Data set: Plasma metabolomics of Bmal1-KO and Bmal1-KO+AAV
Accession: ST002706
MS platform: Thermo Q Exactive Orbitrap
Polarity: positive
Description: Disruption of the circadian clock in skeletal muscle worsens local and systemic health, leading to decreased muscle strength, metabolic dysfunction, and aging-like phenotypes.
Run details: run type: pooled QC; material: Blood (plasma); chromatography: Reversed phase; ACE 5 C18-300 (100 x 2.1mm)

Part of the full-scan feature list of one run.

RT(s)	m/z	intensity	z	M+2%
783	111.519	1.8e5	-	-
783	251.163	8.0e4	1	-
783	277.236	1.6e5	1	-
783	299.219	6.4e4	-	-
783	294.263	1.4e5	1	-
783	111.522	2.4e4	-	-
784	405.300	2.4e4	2	-
784	231.158	3.7e4	-	-
785	287.221	1.1e5	1	-
785	265.179	6.8e4	1	-
786	317.268	2.2e4	-	-
786	299.257	6.7e4	1	-
786	281.246	3.2e4	-	-
786	339.250	3.1e4	-	-
786	166.098	9.2e4	-	-
787	233.210	1.9e5	1	-
787	255.193	1.3e5	-	-
787	250.237	4.3e4	-	-
787	167.143	2.2e5	1	-
787	149.132	5.3e4	-	-
788	81.521	1.3e5	-	-
788	103.050	3.1e4	-	-
789	233.190	5.4e4	-	-
790	378.211	7.8e4	1	-
790	260.193	3.9e4	-	-
790	170.056	7.7e4	-	-
790	269.258	4.1e4	-	-
791	281.172	4.3e4	-	-
791	307.187	4.1e4	-	-
792	616.461	2.6e4	-	-
792	452.248	3.1e4	-	-
793	457.204	5.3e4	1	-
794	257.210	8.3e4	-	-
794	225.221	2.6e4	-	-
794	288.921	2.5e4	-	-
794	162.076	2.4e4	-	-
794	572.435	3.1e4	1	-
795	302.232	2.7e4	-	-
795	209.153	1.9e5	1	-
795	179.106	1.5e5	1	-
795	195.174	5.1e4	-	-
795	252.195	4.4e4	-	-
795	195.122	3.7e4	-	-
795	81.521	1.4e5	-	-
796	114.558	2.6e4	-	-
797	528.410	3.5e4	1	-
797	317.172	2.3e4	-	-
797	239.127	1.8e5	1	-
797	299.221	3.1e4	-	-
797	111.522	2.1e4	-	-
797	295.189	6.3e4	1	-
797	217.121	3.2e4	-	-
798	196.151	2.5e4	-	-
798	249.148	5.1e4	-	-
799	522.374	2.1e4	-	-
799	284.221	2.1e4	-	-
799	484.383	3.8e4	1	-
801	324.286	4.0e4	1	-
801	105.034	3.1e4	-	-
801	198.157	2.2e4	-	-
801	500.360	2.1e4	2	-
802	179.143	2.8e4	-	-
802	253.179	1.5e5	1	-
803	440.357	3.9e4	-	-
803	478.347	3.2e4	2	-
803	572.435	2.8e4	-	-
804	255.231	3.6e4	-	-
804	258.278	1.2e5	1	-
805	456.334	3.5e4	-	-
806	129.055	2.1e5	1	-
806	111.044	1.0e5	-	-
806	303.154	2.2e4	-	-
806	396.331	2.1e4	-	-
806	147.065	2.1e5	1	-
806	281.172	8.2e4	1	-
806	241.179	6.8e4	1	-
806	155.046	3.5e4	-	-
806	291.192	2.5e4	-	-
806	528.409	3.2e4	-	-
807	211.109	9.8e4	-	-
807	318.299	5.0e4	1	-
807	289.153	4.8e4	-	-
807	98.984	4.6e4	-	-
807	434.321	4.5e4	2	-
807	315.195	3.4e4	-	-
808	270.262	5.8e4	1	-
808	267.158	2.1e4	-	-
809	81.521	1.1e5	-	-
809	484.383	3.9e4	1	-
809	352.305	2.6e4	-	-
809	129.070	2.9e4	-	-
809	412.307	4.5e4	2	-
810	193.122	4.7e4	-	-
810	383.166	1.1e5	1	-
810	378.211	9.9e4	-	-
810	399.142	4.9e4	-	-
810	536.336	3.6e4	1	-
811	200.200	8.0e4	-	-
811	227.200	1.9e5	1	-
812	143.143	6.1e4	-	-
812	244.226	2.9e4	-	-
812	279.206	4.3e4	1	-
812	308.279	5.3e4	1	-
812	291.252	4.3e4	-	-
812	440.357	4.3e4	1	-
813	81.521	1.3e5	-	-
813	149.059	1.2e5	1	-
813	178.567	5.6e4	2	-
813	208.039	4.0e4	-	-
813	118.065	3.1e4	-	-
813	121.028	4.9e4	-	-
814	301.236	3.9e4	-	-
814	718.529	2.3e4	-	-
815	396.331	6.8e4	1	-
816	378.211	9.1e4	1	-
816	87.056	2.8e4	-	-
816	286.237	2.7e4	-	-
816	85.102	2.4e4	-	-
817	674.503	3.4e4	-	-
817	269.209	1.1e5	1	-
817	247.226	9.2e4	1	-
817	264.252	3.1e4	-	-
819	211.169	1.7e5	1	-
819	355.224	3.4e4	-	-
819	352.305	1.0e5	1	-
819	335.278	5.5e4	1	-
819	630.477	4.8e4	1	-
820	249.183	6.8e4	1	-
820	181.064	2.5e4	-	-
820	321.241	2.3e4	-	-
821	167.033	1.5e5	1	-
822	308.279	7.6e4	1	-
822	291.252	7.3e4	1	-
822	197.189	1.2e5	1	-
822	353.078	2.6e4	-	-
823	149.059	1.8e5	1	-
823	315.122	9.7e4	1	-
823	332.148	5.6e4	1	-
823	225.148	7.7e4	1	-
823	586.451	5.4e4	1	-
823	430.887	3.4e4	-	-
823	432.884	2.8e4	-	-
823	507.368	2.1e4	-	-
823	272.220	2.1e4	-	-
824	163.148	8.8e4	-	-
824	271.226	7.1e4	-	-
825	437.206	3.6e4	-	-
825	313.235	3.0e4	-	-
825	104.107	2.1e4	-	-
826	542.425	6.5e4	-	-
826	259.262	4.4e4	-	-
826	300.289	2.5e4	-	-
826	496.339	3.2e4	1	-
826	485.355	2.7e4	2	-
827	247.226	8.5e4	1	-
827	264.252	3.0e4	-	-
827	239.236	3.3e4	-	-
828	463.341	2.9e4	2	-
829	240.231	7.2e4	1	-
829	270.205	2.5e4	-	-
829	498.399	6.5e4	1	-
829	311.055	3.9e4	-	-
830	251.127	3.1e4	-	-
830	170.096	2.4e4	-	-
831	441.328	3.2e4	2	-
831	261.242	2.9e4	-	-
831	265.215	3.4e4	-	-
833	454.373	6.8e4	1	-
833	419.315	5.2e4	2	-
834	81.521	1.0e5	-	-
835	347.124	1.5e5	1	-
835	251.069	9.3e4	1	-
835	325.143	6.1e4	1	-
835	363.098	2.7e4	-	-
835	258.242	7.0e4	1	-
836	197.096	3.0e4	-	-
837	267.194	5.3e4	1	-
837	410.346	5.0e4	1	-
837	221.116	3.6e4	-	-
838	423.176	2.6e4	-	-
839	260.200	6.3e4	1	-
839	444.331	3.6e4	1	-
839	598.351	4.6e4	1	-
840	542.425	2.3e4	-	-
841	688.519	4.1e4	-	-
841	193.158	4.6e4	-	-
841	366.321	4.3e4	-	-
841	349.294	2.1e4	-	-
842	371.100	1.1e5	1	21
842	406.137	2.2e4	-	-
842	411.093	2.3e5	1	19
842	389.111	1.7e5	1	22
842	81.521	9.5e4	-	-
842	297.082	6.3e4	1	-
842	427.067	4.7e4	1	26
842	167.055	2.4e4	-	-
842	190.071	2.2e4	-	-
842	223.063	5.5e4	-	-
842	315.252	2.3e4	-	-
843	400.305	5.7e4	-	-
843	208.039	3.5e4	-	-
843	266.149	2.8e4	-	-
843	147.080	6.7e4	-	-
843	644.493	6.7e4	1	-
843	284.161	1.9e5	1	-
843	259.109	1.3e5	1	-
843	266.211	1.3e5	1	-
843	252.195	1.2e5	1	-
843	137.059	5.4e4	-	-
843	191.593	2.8e4	-	-
843	209.153	1.7e5	1	-
843	119.085	6.0e4	1	-
844	137.096	5.2e4	-	-
844	498.399	3.1e4	-	-
844	241.216	1.3e5	1	-
844	272.257	3.3e4	-	-
845	263.198	4.3e4	-	-
846	600.467	1.7e5	1	9
846	526.316	2.8e4	-	-
846	327.250	2.7e4	-	-
846	305.268	6.5e4	1	-
846	356.278	5.9e4	1	-
846	322.294	5.2e4	1	-
846	237.184	8.5e4	-	-
847	201.148	2.8e4	-	-
847	410.761	2.7e4	-	-
848	325.143	6.4e4	1	-
848	454.373	3.2e4	-	-
848	702.212	2.8e4	-	-
849	200.200	2.4e4	-	-
849	293.174	3.1e4	-	-
850	539.414	2.8e4	-	-
850	225.184	5.6e4	-	-
850	269.259	2.7e4	-	-
851	317.208	2.9e4	-	-
852	410.347	3.1e4	1	-
852	327.077	1.2e5	1	-
853	495.388	4.3e4	-	-
853	329.210	2.2e4	-	-
855	285.242	3.4e4	-	-
855	157.158	3.3e4	-	-
855	295.226	3.2e4	-	-
856	249.184	1.6e5	1	-
856	261.242	1.2e5	1	-
856	121.086	3.0e4	-	-
856	278.268	2.5e4	-	-
856	283.224	9.6e4	1	-
856	366.321	2.9e4	-	-
856	283.174	2.5e4	-	-
857	473.343	3.1e4	-	-
857	451.362	5.5e4	-	-
858	271.144	5.0e4	-	-
859	242.283	7.1e4	1	-
859	322.237	3.9e4	-	-
859	299.161	8.2e4	1	-
859	315.135	5.8e4	-	-
860	277.179	1.5e5	1	-
860	308.221	4.1e4	1	-
860	203.106	5.6e4	-	-
860	211.205	4.9e4	-	-
860	305.267	4.4e4	-	-
860	215.082	2.7e4	-	-
860	297.290	2.1e4	-	-
860	322.294	5.3e4	1	-
861	408.339	2.2e4	-	-
861	293.174	3.3e4	-	-
862	195.174	1.0e5	1	-
862	429.318	8.7e4	1	-
862	407.335	7.4e4	-	-
862	239.148	5.4e4	-	-
862	383.203	3.5e4	-	-
862	426.323	2.4e4	-	-
862	361.220	2.7e4	-	-
863	259.190	1.2e5	1	-
863	281.172	5.5e4	-	-
864	161.096	4.4e4	-	-
865	365.134	4.8e4	1	-
865	499.345	3.9e4	-	-
865	329.217	2.5e4	-	-
865	163.075	7.9e4	-	-
865	343.153	3.5e4	-	-
866	363.309	2.2e5	1	-
866	195.122	1.4e5	-	-
866	261.242	8.6e4	1	-
866	385.291	6.5e4	1	-
866	283.224	4.9e4	-	-
866	295.226	3.3e4	-	-
866	278.268	2.9e4	-	-
867	281.258	6.8e4	1	-
868	277.213	2.6e4	-	-
868	269.246	1.3e5	1	-
868	255.231	8.9e4	-	-
868	291.229	3.5e4	-	-
868	286.273	2.8e4	-	-
869	588.331	3.1e4	1	-
869	177.163	3.5e4	-	-
869	251.163	3.2e4	-	-
870	103.087	2.4e4	-	-
870	89.507	1.1e5	-	-
870	81.521	6.3e4	-	-
870	702.534	3.3e4	1	-
870	421.160	2.7e4	-	-
870	341.265	8.1e4	1	-
872	286.237	2.3e4	-	-
872	205.195	4.2e4	-	-
874	414.320	2.7e4	-	-
874	658.508	5.3e4	-	-
874	90.507	5.9e4	-	-
875	242.247	2.5e4	-	-
876	119.085	4.3e4	-	-
876	89.507	1.3e5	-	-
878	107.070	9.6e4	-	-
878	297.240	9.2e4	1	-
878	614.482	1.0e5	1	11
878	370.293	5.0e4	-	-
879	321.184	2.2e4	-	-
879	277.179	1.0e5	1	-
880	273.184	7.7e4	1	-
880	262.143	3.9e4	-	-
880	297.290	3.1e4	-	-
882	207.174	5.0e4	-	-
882	319.283	1.4e5	1	-
882	381.109	2.1e4	-	-
883	205.195	4.5e4	-	-
883	360.179	1.4e5	1	-
883	105.034	3.9e4	-	-
883	118.065	3.0e4	-	-
883	279.231	2.2e4	-	-
884	331.224	2.4e4	-	-
884	509.404	3.9e4	-	-
885	89.507	1.4e5	-	-
886	177.127	2.5e4	-	-
888	270.278	2.8e4	-	-
888	299.257	4.4e4	-	-
888	239.200	4.2e4	-	-
888	223.096	1.1e5	-	-
888	706.536	2.7e4	1	-
888	732.552	1.2e5	1	13
888	758.567	6.8e4	-	-
888	286.310	4.1e4	-	-
888	807.570	4.1e4	-	-
888	813.682	3.8e4	1	-
888	787.666	3.0e4	1	-
888	731.604	2.7e4	-	-
888	834.597	2.2e4	-	-
889	89.507	1.6e5	-	-
889	465.377	6.5e4	1	-
889	283.174	3.3e4	-	-
889	326.268	3.1e4	-	-
889	223.205	2.3e4	-	-
889	357.300	2.1e4	-	-
890	165.091	1.5e5	-	-
890	206.166	1.1e5	-	-
890	121.028	3.6e4	-	-
890	195.137	3.3e4	-	-
890	224.011	3.2e4	-	-
890	191.142	2.3e4	-	-
890	242.219	2.1e4	-	-
890	91.054	2.1e5	1	-
890	344.185	3.4e4	-	-
890	144.982	1.4e5	-	-
890	197.189	6.0e4	-	-
890	113.964	5.3e4	-	-
890	151.075	3.3e4	-	-
890	89.507	1.6e5	-	-
890	190.049	1.2e5	1	-
890	154.990	1.2e5	-	-
890	351.098	1.1e5	1	-
890	487.359	4.2e4	-	-
891	233.189	6.2e4	1	-
891	212.052	3.1e4	-	-
891	358.200	2.9e4	-	-
891	228.231	6.9e4	1	-
891	317.114	4.4e4	-	-
891	292.284	4.6e4	-	-
891	87.044	3.7e4	-	-
891	229.179	2.9e4	-	-
892	297.240	1.0e5	1	-
892	85.101	2.3e4	-	-
892	336.326	7.2e4	1	-
892	376.318	4.3e4	-	-
892	171.174	3.6e4	-	-
892	117.091	2.7e4	-	-
892	381.338	2.3e4	-	-
893	209.189	5.9e4	-	-
893	239.148	7.8e4	-	-
893	444.336	3.7e4	-	-
894	421.351	1.2e5	1	-
894	524.370	2.2e4	-	-
895	89.507	1.5e5	-	-
895	443.333	1.2e5	-	-
896	445.119	1.8e5	1	29
896	480.156	1.3e5	1	30
896	223.063	8.4e4	-	-
896	371.100	7.8e4	1	23
896	297.082	7.4e4	1	-
896	190.071	4.4e4	-	-
896	167.055	4.4e4	-	-
896	149.044	3.2e4	-	-
897	89.507	1.5e5	-	-
